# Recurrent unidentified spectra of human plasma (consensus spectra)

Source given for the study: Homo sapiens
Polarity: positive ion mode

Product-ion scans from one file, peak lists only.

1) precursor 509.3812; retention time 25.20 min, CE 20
104.1066;0.04
184.0727;0.01
339.2504;0.04
509.3811;1.00

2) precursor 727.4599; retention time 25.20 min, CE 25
86.0956;0.01
184.0725;0.21
337.2730;0.04
338.2766;0.01
390.2763;0.01
727.4596;1.00

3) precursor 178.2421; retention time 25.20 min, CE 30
55.9343;0.04
67.0541;0.05
68.0495;0.16
69.0447;0.06
79.0541;0.03
81.0699;0.08
91.0541;0.04
93.0698;0.05
95.0604;0.59
95.0855;0.08
96.0556;0.06
105.0697;0.05
109.0759;0.04
109.9692;0.08
110.0713;0.13
114.9481;0.06
114.9715;0.07
119.0854;0.05
120.0556;0.11
121.1011;0.03
127.9798;0.12
132.0807;0.04
132.9586;0.05
136.0869;0.11
137.0822;1.00
150.0660;0.04
155.9747;0.03
161.0822;0.06

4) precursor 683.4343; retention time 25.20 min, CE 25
86.0967;0.02
95.0857;0.01
146.9819;0.01
184.0736;0.29
185.0767;0.02
186.0781;0.02
264.2685;0.03
313.1195;0.02
359.0283;0.01
369.1824;0.13
369.3512;0.01
370.1852;0.01
501.3553;0.02
627.2828;0.02
683.4340;1.00

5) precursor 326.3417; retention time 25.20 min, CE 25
74.0612;1.00

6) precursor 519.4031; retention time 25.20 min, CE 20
81.0695;0.02
95.0852;0.01
104.1066;0.04
184.0732;0.15
223.1687;0.02
239.1617;1.00
240.1649;0.08
262.2532;0.02
264.2685;0.04
279.2319;0.03
280.2636;0.01
293.2475;0.05
303.2292;0.20
389.3415;0.04
465.3724;0.02
483.3837;0.02
501.3936;0.03
519.4031;0.18

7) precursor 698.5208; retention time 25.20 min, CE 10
95.0851;0.10
113.0956;0.07
139.1113;0.11
165.1271;0.11
184.0726;0.06
213.1481;0.07
227.1273;0.06
239.1639;0.14
241.1432;0.19
241.1943;0.07
259.1537;0.18
259.2050;0.13
267.1583;0.05
277.2160;0.68
278.2193;0.06
295.2264;0.77
296.2301;0.06
333.2423;0.08
351.2526;1.00
352.2559;0.13
369.2632;0.69
370.2666;0.06
515.3736;0.05
533.3845;0.06
535.3628;0.07
627.4625;0.05
645.4730;0.07
698.5215;0.85

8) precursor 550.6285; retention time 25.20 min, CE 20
104.1066;0.01
184.0730;0.04
495.2659;0.01
550.6285;1.00

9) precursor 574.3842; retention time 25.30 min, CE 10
89.0598;0.01
104.1071;0.10
133.0859;0.02
177.1121;0.01
291.2318;0.01
447.2590;0.01
515.3103;0.01
574.3843;1.00

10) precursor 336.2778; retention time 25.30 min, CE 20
57.0699;0.02
71.0856;0.02
81.0699;0.02
83.0856;0.02
85.1012;0.01
86.0964;0.02
95.0856;0.03
109.1012;0.02
184.0733;1.00
185.0769;0.05
250.2529;0.57
251.2564;0.09
256.2635;0.05
264.2686;0.03

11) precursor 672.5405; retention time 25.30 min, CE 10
133.0849;0.01
177.1112;0.01
184.0725;0.03
403.2321;0.01
459.2797;0.04
529.3731;0.17
530.3755;0.02
655.5136;0.21
656.5170;0.04
672.5380;0.14
672.5427;1.00

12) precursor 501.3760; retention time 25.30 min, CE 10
359.2066;0.01
485.3472;0.07
501.3760;1.00

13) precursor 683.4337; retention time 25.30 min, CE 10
683.4335;1.00

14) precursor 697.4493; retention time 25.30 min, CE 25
57.0695;0.02
71.0851;0.02
89.0593;0.06
133.0856;0.04
146.9814;1.00
184.0731;0.10
188.0082;0.01
239.2371;0.02
283.2629;0.12
441.2382;0.02
551.5033;0.08
573.4851;0.11
574.4908;0.01
697.4519;0.56

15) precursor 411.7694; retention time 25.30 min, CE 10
184.0732;0.02
271.1541;0.02
319.1943;0.46
320.1978;0.07
321.2107;0.03
337.2049;0.22
338.2079;0.03
339.2203;0.03
359.1669;0.03
360.1698;0.01
360.2207;0.06
361.1676;0.01
361.2237;0.01
411.7702;1.00

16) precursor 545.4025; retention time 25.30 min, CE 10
184.0732;0.01
529.3739;0.06
545.4025;1.00

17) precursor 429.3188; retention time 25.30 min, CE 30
57.0690;0.02
71.0846;0.02
73.0460;0.01
81.0691;0.01
83.0846;0.01
85.1004;0.01
87.0433;0.01
89.0589;0.02
91.0566;0.03
95.0847;0.01
103.0381;0.01
109.1003;0.01
121.0640;0.02
133.0852;0.01
149.0442;0.01
149.0953;0.01
163.1110;0.01
164.0828;0.01
165.0904;0.08
167.0548;0.02
177.0906;0.01
191.1061;0.01
205.1218;0.01
271.1538;0.01
359.0284;0.04
360.0289;0.01
411.3261;0.01
429.3186;1.00

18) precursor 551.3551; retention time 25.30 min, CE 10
550.6284;0.07
551.3553;1.00
551.5019;0.01
551.6309;0.03

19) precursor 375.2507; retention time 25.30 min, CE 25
249.1014;0.31
249.1178;0.32
333.3405;0.95
333.3664;1.00
335.1785;0.26
348.8460;0.98
348.8739;0.95
357.2928;0.19

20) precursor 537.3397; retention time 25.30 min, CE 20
87.0438;0.02
89.0596;0.09
90.0625;0.02
121.0645;0.06
122.0678;0.02
133.0856;0.06
165.0905;0.03
166.0940;0.03
177.1120;0.02
184.0733;0.01
519.4026;0.01
537.3404;1.00

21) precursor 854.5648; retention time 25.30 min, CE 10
184.0717;0.14
795.4909;0.01
837.5547;0.02
854.5693;1.00

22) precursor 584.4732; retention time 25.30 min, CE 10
69.0336;0.03
69.0700;0.02
71.0857;0.01
79.0542;0.01
81.0700;0.04
89.0598;0.02
95.0857;0.04
97.1012;0.02
109.1012;0.03
121.1014;0.03
133.0858;0.04
135.1168;0.03
177.1124;0.03
203.1798;0.03
269.2264;0.03
279.2683;0.25
280.2717;0.09
283.1752;0.02
315.1806;0.02
371.2275;0.82
372.2312;0.07
419.7569;0.02
441.3209;0.11
442.3225;0.01
567.4475;0.10
584.4726;1.00

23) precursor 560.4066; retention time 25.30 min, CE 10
104.1072;0.03
279.2683;0.03
501.3294;0.01
543.3893;0.03
560.4067;1.00

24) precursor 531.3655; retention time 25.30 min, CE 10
530.4047;0.01
530.5282;0.01
531.3654;1.00
531.4004;0.01

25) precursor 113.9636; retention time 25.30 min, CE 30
54.0338;0.20
55.0542;0.35
56.0495;0.13
58.0652;0.09
59.0604;0.10
60.0556;0.09
68.0495;0.48
69.0447;0.09
69.0699;0.12
70.0652;0.56
71.0291;0.09
71.0604;0.05
71.9402;0.06
72.0444;0.13
72.0808;0.93
72.9372;1.00
79.0542;0.13
83.0603;0.44
86.0600;0.07
86.0713;0.06
90.0008;0.18
90.9477;0.98
91.0005;0.06
96.0808;0.30
97.0760;0.11
99.0058;0.06
108.9582;0.10
113.9637;0.22

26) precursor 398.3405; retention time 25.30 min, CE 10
57.0700;0.02
69.0700;0.01
71.0856;0.02
83.0856;0.01
85.1012;0.01
97.1012;0.01
184.0734;0.47
185.0767;0.02
262.2527;0.03
263.2567;0.01
264.2686;0.15
265.2720;0.02
271.1539;0.03
272.1574;0.02
319.1943;0.03
328.2622;0.01
335.2702;0.01
337.2049;0.01
342.2773;0.01
349.2856;0.01
356.2937;0.01
363.3009;0.01
363.8028;0.01
368.3880;0.01
370.3089;0.01
377.3174;0.01
378.2728;0.01
398.3406;1.00

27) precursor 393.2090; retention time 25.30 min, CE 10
151.0962;0.01
195.1224;0.01
196.1257;0.01
311.1518;0.01
352.1750;0.02
352.1949;0.01
353.1772;0.01
370.2040;0.01
393.2093;1.00

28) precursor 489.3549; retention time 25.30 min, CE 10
488.3420;0.01
489.0558;0.01
489.3550;1.00

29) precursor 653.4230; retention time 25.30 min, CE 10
283.2612;0.01
653.4250;1.00

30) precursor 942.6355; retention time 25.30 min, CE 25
57.0655;0.07
71.0812;0.23
73.0605;0.04
85.0969;0.15
87.0398;0.43
89.0555;1.00
117.0869;0.04
121.0607;0.06
131.0662;0.14
133.0819;0.79
147.0765;0.07
149.0921;0.05
163.1078;0.03
165.0871;0.07
175.0927;0.08
177.1083;0.21
184.0695;0.06
191.1029;0.04
193.1185;0.03
209.1136;0.03
211.1292;0.03
221.1348;0.03
247.2021;0.22
273.2179;0.05
289.2494;0.03
291.2286;0.35
292.2320;0.03
335.2551;0.03

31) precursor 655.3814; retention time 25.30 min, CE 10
403.2316;0.01
459.2789;0.01
529.3728;0.08
655.3805;1.00

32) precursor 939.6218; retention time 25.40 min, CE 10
939.6209;1.00

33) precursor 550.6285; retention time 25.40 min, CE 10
550.3287;0.01
550.6284;1.00

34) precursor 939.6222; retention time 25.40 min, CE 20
87.0411;0.03
89.0562;0.01
133.0830;0.02
184.0706;0.02
216.9790;0.01
283.2606;0.01
284.2643;0.01
291.2295;0.01
939.6217;1.00

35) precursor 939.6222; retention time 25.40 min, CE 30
86.0928;0.01
87.0407;0.01
89.0562;0.01
146.9784;0.01
184.0703;0.02
283.2601;0.01
284.2637;0.01
939.6218;1.00

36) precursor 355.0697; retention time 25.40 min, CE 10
285.0095;0.01
331.9158;0.01
355.0697;1.00

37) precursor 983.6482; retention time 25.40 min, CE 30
71.0811;0.01
85.0968;0.01
86.0920;0.01
87.0399;0.04
89.0554;0.02
133.0816;0.01
184.0696;0.05
216.9775;0.01
283.2596;0.02
284.2630;0.02
311.2913;0.01
983.6478;1.00

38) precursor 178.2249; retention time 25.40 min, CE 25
55.9340;0.28
55.9448;0.07
81.0695;0.10
89.0593;0.08
93.0695;0.09
95.0601;0.24
95.0852;0.12
96.9373;0.09
107.0852;0.08
109.9690;0.29
111.9681;0.21
112.9665;0.13
114.9479;0.11
114.9714;1.00
119.0854;0.38
121.1009;0.10
127.9797;0.88
129.9787;0.13
132.9586;0.44
137.0821;0.73
137.9640;0.09
137.9874;0.30
145.9903;0.68
150.9957;0.26
155.0000;0.12
155.9747;0.74
161.1324;0.09
169.0063;0.14

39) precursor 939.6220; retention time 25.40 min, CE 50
71.0815;0.01
86.0925;0.03
87.0400;0.02
111.0377;0.03
112.0454;0.01
124.9960;0.01
155.0641;0.03
156.0719;0.01
171.0593;0.01
184.0696;0.03
186.0826;0.01
199.0905;0.03
200.0983;0.01
243.1168;0.02
271.1485;0.02
287.1431;0.03
331.1695;0.02
375.1957;0.02
419.2225;0.01
463.2491;0.01
507.2746;0.02
551.3021;0.01
595.3278;0.03
639.3544;0.07
657.3658;0.01
683.3807;0.58
684.3845;0.06
939.6218;1.00

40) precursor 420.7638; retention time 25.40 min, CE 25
57.0696;0.02
71.0851;0.02
81.0695;0.02
86.0963;0.12
95.0851;0.02
97.1009;0.02
155.0100;0.03
163.0150;0.02
171.1378;0.10
184.0732;0.15
266.2837;0.02
333.1509;0.08
333.1719;0.02
334.1706;0.13
335.1666;1.00
336.1695;0.18
337.1827;0.04
339.1979;0.12
357.2085;0.16
375.2192;0.02
376.1933;0.05
380.2246;0.03
385.3101;0.03
402.3429;0.02
403.3209;0.03
403.3564;0.03
411.2847;0.02
411.7857;0.02

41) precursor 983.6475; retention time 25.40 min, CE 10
982.7054;0.01
983.6471;1.00

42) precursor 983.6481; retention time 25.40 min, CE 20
71.0808;0.01
87.0397;0.04
89.0550;0.02
131.0658;0.01
133.0815;0.02
184.0695;0.04
216.9778;0.01
283.2596;0.01
284.2629;0.01
291.2285;0.01
311.2909;0.01
312.2944;0.01
355.0661;0.01
983.6472;1.00

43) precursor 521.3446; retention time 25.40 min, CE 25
89.0588;0.01
104.1063;0.04
133.0851;0.01
184.0727;0.07
264.2680;0.02
502.4979;0.01
521.3450;1.00

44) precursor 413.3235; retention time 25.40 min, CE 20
89.0593;0.01
133.0855;0.01
165.0906;0.01
271.1538;0.08
397.2950;0.01
413.3236;1.00

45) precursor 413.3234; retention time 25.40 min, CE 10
271.1537;0.03
397.2950;0.07
413.3234;1.00

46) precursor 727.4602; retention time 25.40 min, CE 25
69.0457;0.27
80.9406;0.29
184.0678;0.52
184.0781;1.00
545.3538;0.24
545.4089;0.23

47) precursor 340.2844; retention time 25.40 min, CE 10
339.2894;0.13
340.2847;1.00
340.3566;0.01

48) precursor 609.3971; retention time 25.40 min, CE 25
69.0456;0.27
89.0592;0.21
104.1087;0.59
133.0887;0.22
184.0678;0.83
184.0784;1.00
283.2547;0.17

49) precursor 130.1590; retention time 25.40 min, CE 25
56.0504;0.02
58.0660;0.01
62.9301;0.01
72.0820;0.01
74.9989;0.01
78.0001;0.02
83.0619;0.02
84.0459;0.40
84.0823;0.04
85.0083;0.01
85.0493;0.01
86.0079;0.01
87.0022;0.03
88.1137;0.01
88.9543;0.01
89.0100;0.01
89.9080;0.03
90.9492;0.01
91.0559;0.02
96.0112;0.01
98.0155;0.02
103.0563;0.01
111.9707;0.02
112.9692;0.10
115.0567;0.01
126.9749;0.01
128.0650;0.02
130.1621;1.00

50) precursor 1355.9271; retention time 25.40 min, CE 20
86.0969;0.03
104.1075;0.03
184.0739;1.00
185.0774;0.02
198.0894;0.01
550.6308;0.01
678.4708;0.22
679.4722;0.05

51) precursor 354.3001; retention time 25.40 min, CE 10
90.0550;0.01
354.3003;1.00
